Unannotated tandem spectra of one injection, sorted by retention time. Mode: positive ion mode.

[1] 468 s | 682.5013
- 682.504, 100
- 680.509, 6
- 680.449, 34
- 679.445, 44
- 646.458, 4
- 487.385, 4
- 388.268, 3
- 374.313, 3
- 366.139, 19
- 365.135, 83
- 365.077, 4
- 338.105, 8
- 337.103, 50
- 310.265, 3
- 294.244, 12
- 278.234, 3
- 276.233, 4
- 219.176, 3
- 165.131, 3
- 149.132, 3
- 135.116, 5
- 135.081, 3

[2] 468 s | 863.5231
- 863.522, 100
- 861.548, 7
- 860.601, 3
- 859.615, 6
- 859.514, 2
- 796.461, 2
- 679.627, 2
- 649.483, 2
- 635.348, 2
- 549.374, 2
- 521.349, 2
- 489.342, 5
- 459.222, 2
- 445.312, 2
- 433.315, 3
- 401.278, 3
- 357.261, 5
- 337.109, 3
- 209.108, 2
- 125.002, 2
- 121.103, 2
- 111.119, 2

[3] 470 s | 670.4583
- 670.456, 100
- 668.514, 29
- 668.436, 7
- 667.978, 10
- 667.517, 38
- 666.465, 4
- 665.437, 4
- 663.419, 8
- 659.462, 4
- 649.474, 4
- 612.655, 4
- 421.233, 3
- 329.201, 4
- 302.208, 5
- 279.240, 3
- 262.226, 3
- 242.284, 6
- 215.144, 5
- 175.130, 5
- 149.060, 7
- 117.093, 9
- 81.029, 3

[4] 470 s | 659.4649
- 657.474, 40
- 657.430, 37
- 656.452, 18
- 643.458, 35
- 639.434, 17
- 621.427, 15
- 481.362, 15
- 447.299, 13
- 350.261, 13
- 331.221, 15
- 291.222, 14
- 273.189, 22
- 244.168, 30
- 244.146, 18
- 233.159, 14
- 186.126, 70
- 175.133, 61
- 117.090, 100
- 115.073, 15
- 99.080, 21
- 85.066, 14
- 81.031, 24

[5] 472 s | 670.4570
- 670.458, 100
- 668.506, 23
- 668.428, 7
- 668.382, 6
- 667.969, 12
- 667.516, 37
- 667.450, 15
- 663.430, 4
- 571.307, 4
- 389.295, 4
- 278.219, 5
- 215.146, 6
- 214.251, 4
- 186.125, 11
- 186.078, 4
- 175.147, 6
- 175.131, 4
- 143.101, 5
- 117.096, 7
- 101.067, 5
- 83.087, 4
- 81.029, 4

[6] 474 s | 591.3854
- 591.387, 100
- 589.494, 4
- 589.415, 10
- 588.418, 4
- 582.377, 5
- 573.383, 3
- 537.267, 3
- 489.151, 3
- 471.346, 3
- 470.340, 4
- 452.320, 3
- 432.338, 3
- 313.266, 2
- 311.311, 3
- 310.309, 8
- 307.203, 3
- 293.219, 4
- 277.228, 3
- 206.057, 3
- 149.129, 3
- 149.059, 3
- 87.041, 3

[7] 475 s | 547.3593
- 547.361, 100
- 545.393, 7
- 545.326, 7
- 544.415, 2
- 540.857, 3
- 538.360, 5
- 504.356, 3
- 456.300, 3
- 445.318, 4
- 393.261, 3
- 337.239, 4
- 295.219, 3
- 250.149, 4
- 222.124, 3
- 221.115, 25
- 210.118, 2
- 191.122, 3
- 165.084, 4
- 163.110, 3
- 149.158, 3
- 127.159, 3
- 93.066, 3

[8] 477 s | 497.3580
- 497.363, 27
- 495.569, 58
- 495.509, 3
- 495.417, 3
- 495.343, 7
- 494.567, 100
- 439.327, 4
- 439.180, 3
- 423.287, 4
- 395.297, 3
- 381.276, 6
- 365.133, 2
- 356.310, 2
- 345.200, 2
- 247.178, 3
- 211.125, 3
- 210.111, 2
- 195.134, 2
- 195.112, 2
- 149.059, 10
- 109.097, 2
- 107.086, 3

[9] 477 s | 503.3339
- 503.337, 100
- 501.416, 24
- 501.379, 13
- 501.323, 7
- 500.410, 39
- 500.340, 6
- 465.363, 5
- 459.329, 6
- 447.347, 4
- 343.217, 3
- 333.238, 3
- 269.224, 4
- 249.177, 4
- 249.144, 5
- 237.061, 3
- 219.151, 3
- 174.151, 4
- 166.123, 3
- 137.058, 3
- 125.064, 4
- 121.100, 6
- 101.098, 4

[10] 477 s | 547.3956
- 545.378, 100
- 545.327, 60
- 544.361, 41
- 526.460, 21
- 431.325, 23
- 411.384, 40
- 379.243, 50
- 377.325, 19
- 365.221, 21
- 337.108, 68
- 251.158, 51
- 250.155, 59
- 249.132, 23
- 235.131, 41
- 223.100, 21
- 221.117, 57
- 200.913, 34
- 191.140, 23
- 178.098, 18
- 175.122, 29
- 165.090, 77
- 82.090, 23

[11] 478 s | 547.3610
- 547.362, 100
- 545.445, 3
- 545.376, 4
- 545.328, 3
- 544.435, 3
- 544.393, 2
- 544.324, 3
- 535.845, 2
- 530.409, 2
- 492.425, 2
- 486.411, 2
- 485.370, 2
- 337.238, 2
- 295.203, 2
- 250.152, 5
- 235.127, 5
- 222.117, 3
- 221.113, 5
- 207.103, 2
- 147.104, 2
- 113.135, 2
- 107.085, 2

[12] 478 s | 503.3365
- 503.337, 100
- 501.402, 14
- 501.334, 3
- 500.384, 24
- 487.203, 3
- 465.347, 3
- 460.328, 7
- 459.323, 15
- 441.329, 2
- 363.145, 3
- 255.234, 2
- 238.156, 3
- 235.201, 2
- 229.205, 3
- 209.122, 4
- 205.083, 3
- 199.129, 2
- 191.128, 2
- 151.114, 5
- 147.042, 8
- 121.030, 4
- 119.085, 4

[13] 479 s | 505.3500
- 505.353, 60
- 503.336, 100
- 502.357, 3
- 449.890, 2
- 418.909, 2
- 416.366, 3
- 392.006, 2
- 277.221, 3
- 231.065, 3
- 203.091, 2
- 199.202, 2
- 176.153, 2
- 137.095, 2
- 132.102, 2
- 130.884, 2
- 127.112, 2
- 125.131, 2
- 121.100, 3
- 115.968, 2
- 107.087, 2
- 97.065, 3
- 95.087, 2

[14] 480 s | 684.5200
- 684.521, 100
- 682.906, 1
- 682.538, 1
- 682.490, 2
- 681.931, 1
- 681.511, 1
- 681.459, 1
- 681.420, 1
- 668.516, 1
- 667.516, 2
- 666.511, 4
- 388.285, 2
- 387.245, 1
- 370.275, 1
- 366.147, 1
- 297.260, 2
- 296.259, 6
- 278.246, 2
- 244.169, 1
- 215.144, 1
- 175.132, 2
- 117.092, 3

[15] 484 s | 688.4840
- 686.527, 67
- 686.483, 33
- 685.520, 85
- 685.478, 56
- 684.516, 38
- 512.472, 30
- 506.499, 21
- 503.306, 23
- 313.239, 20
- 273.190, 40
- 270.706, 19
- 244.168, 34
- 233.172, 59
- 215.148, 71
- 186.123, 65
- 177.115, 20
- 175.133, 77
- 157.102, 19
- 141.085, 19
- 127.113, 23
- 117.091, 100
- 101.094, 21

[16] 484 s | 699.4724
- 699.479, 100
- 697.510, 12
- 697.416, 5
- 697.005, 10
- 696.514, 6
- 696.474, 3
- 696.428, 5
- 403.234, 5
- 402.238, 5
- 401.229, 7
- 389.256, 4
- 360.245, 4
- 331.226, 4
- 306.280, 9
- 273.188, 7
- 273.147, 4
- 244.173, 8
- 233.176, 4
- 215.145, 9
- 175.134, 5
- 173.118, 4
- 117.089, 10

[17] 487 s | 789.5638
- 789.566, 100
- 787.537, 21
- 787.462, 7
- 786.583, 4
- 786.524, 8
- 785.555, 8
- 785.495, 5
- 775.529, 4
- 500.323, 4
- 445.325, 4
- 416.294, 5
- 415.280, 11
- 405.286, 6
- 398.275, 6
- 397.269, 11
- 365.137, 6
- 358.283, 5
- 337.108, 8
- 221.161, 4
- 165.094, 5
- 164.084, 4
- 87.042, 4

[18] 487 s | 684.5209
- 684.521, 100
- 682.518, 1
- 682.422, 1
- 681.496, 1
- 681.456, 1
- 668.515, 1
- 667.510, 2
- 666.510, 4
- 648.494, 1
- 415.233, 1
- 388.288, 2
- 338.109, 1
- 297.266, 1
- 296.258, 6
- 278.247, 1
- 227.127, 1
- 215.145, 1
- 213.162, 1
- 168.176, 1

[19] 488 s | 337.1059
- 337.105, 100
- 335.314, 1
- 335.287, 1
- 335.180, 1
- 324.146, 1
- 319.303, 1
- 280.263, 2
- 269.049, 1
- 263.247, 1
- 178.931, 1
- 161.134, 1

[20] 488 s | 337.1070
- 337.105, 100
- 313.863, 1
- 280.247, 1
- 197.088, 1
- 171.154, 1
- 95.085, 1

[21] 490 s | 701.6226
- 699.978, 29
- 699.474, 57
- 699.405, 8
- 698.965, 11
- 698.887, 8
- 698.478, 19
- 684.618, 12
- 683.620, 18
- 680.511, 8
- 666.597, 24
- 666.521, 9
- 665.602, 39
- 403.356, 8
- 402.362, 12
- 401.354, 39
- 401.230, 19
- 385.333, 28
- 384.326, 100
- 365.142, 9
- 307.279, 17
- 306.281, 49
- 117.087, 9

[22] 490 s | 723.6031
- 723.603, 100
- 721.532, 6
- 721.478, 14
- 720.476, 11
- 714.468, 3
- 677.499, 3
- 661.425, 3
- 459.335, 7
- 415.292, 3
- 363.266, 3
- 337.110, 7
- 310.261, 3
- 300.294, 3
- 298.311, 3
- 279.233, 5
- 273.695, 4
- 243.121, 3
- 233.178, 6
- 196.144, 3
- 186.126, 4
- 175.136, 5
- 137.104, 3

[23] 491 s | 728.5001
- 728.499, 100
- 726.522, 32
- 726.016, 7
- 725.820, 8
- 725.604, 5
- 725.475, 13
- 725.401, 6
- 724.606, 6
- 717.983, 4
- 717.516, 10
- 505.346, 5
- 417.214, 4
- 397.306, 5
- 389.259, 4
- 299.314, 5
- 299.261, 4
- 298.307, 4
- 291.208, 5
- 215.149, 8
- 175.133, 8
- 133.085, 6
- 117.088, 5

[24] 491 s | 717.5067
- 715.484, 39
- 581.417, 19
- 531.357, 25
- 479.319, 31
- 447.298, 15
- 403.224, 16
- 401.234, 19
- 389.251, 18
- 337.107, 34
- 307.148, 14
- 273.199, 16
- 249.154, 16
- 244.171, 17
- 233.175, 34
- 215.144, 18
- 186.123, 31
- 175.133, 77
- 131.032, 19
- 117.090, 100
- 101.097, 15
- 87.039, 14
- 81.027, 17

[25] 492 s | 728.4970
- 728.499, 100
- 726.516, 6
- 726.461, 3
- 726.016, 15
- 725.536, 4
- 725.478, 4
- 725.397, 3
- 724.543, 2
- 724.480, 2
- 717.509, 4
- 679.451, 3
- 563.391, 3
- 505.334, 2
- 415.293, 3
- 415.179, 3
- 401.295, 2
- 389.248, 3
- 244.171, 4
- 233.175, 5
- 186.123, 5
- 175.132, 8
- 117.091, 12

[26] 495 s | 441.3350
- 441.340, 100
- 439.505, 16
- 439.356, 96
- 439.306, 9
- 439.274, 5
- 438.506, 38
- 425.377, 6
- 423.369, 12
- 421.344, 7
- 383.357, 7
- 327.133, 6
- 255.085, 6
- 215.179, 7
- 215.145, 7
- 200.161, 7
- 163.075, 6
- 159.081, 7
- 145.097, 8
- 123.118, 5
- 121.099, 13
- 119.089, 7
- 95.084, 15

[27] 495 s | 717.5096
- 717.511, 36
- 715.478, 23
- 714.526, 25
- 679.462, 18
- 505.333, 45
- 447.291, 18
- 389.253, 26
- 349.254, 16
- 337.109, 16
- 302.209, 18
- 273.188, 23
- 244.168, 20
- 235.164, 20
- 233.173, 17
- 215.147, 51
- 186.128, 76
- 175.131, 33
- 159.139, 19
- 157.103, 17
- 117.091, 100
- 115.074, 19
- 101.095, 24

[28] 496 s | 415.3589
- 415.358, 100
- 413.254, 3
- 413.204, 4
- 399.351, 4
- 398.354, 3
- 397.341, 9
- 380.352, 3
- 329.148, 3
- 276.059, 3
- 257.195, 3
- 255.203, 2
- 243.209, 4
- 243.182, 3
- 230.164, 3
- 178.142, 2
- 175.111, 6
- 149.139, 3
- 145.102, 3
- 135.117, 3
- 101.075, 3
- 95.086, 4
- 81.068, 4

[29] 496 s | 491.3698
- 491.375, 100
- 489.337, 37
- 477.404, 8
- 458.481, 6
- 446.253, 6
- 337.321, 6
- 304.237, 6
- 275.121, 5
- 256.002, 7
- 245.738, 11
- 236.130, 8
- 235.130, 37
- 221.115, 6
- 203.173, 7
- 189.094, 6
- 184.988, 5
- 178.941, 6
- 145.092, 6
- 139.065, 9
- 135.065, 6
- 121.108, 6
- 114.057, 5

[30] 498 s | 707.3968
- 707.401, 96
- 705.538, 10
- 705.487, 30
- 704.500, 16
- 703.623, 10
- 651.335, 19
- 421.263, 11
- 412.290, 9
- 366.144, 34
- 365.136, 100
- 337.111, 31
- 307.279, 17
- 267.155, 13
- 262.189, 10
- 204.153, 10
- 184.072, 9
- 175.133, 20
- 173.098, 10
- 135.108, 10
- 117.092, 20
- 97.067, 14
- 87.043, 9

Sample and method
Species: Homo sapiens
MS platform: maXis
Sample: material: feces
Dataset: Danone fermentation study
Accession: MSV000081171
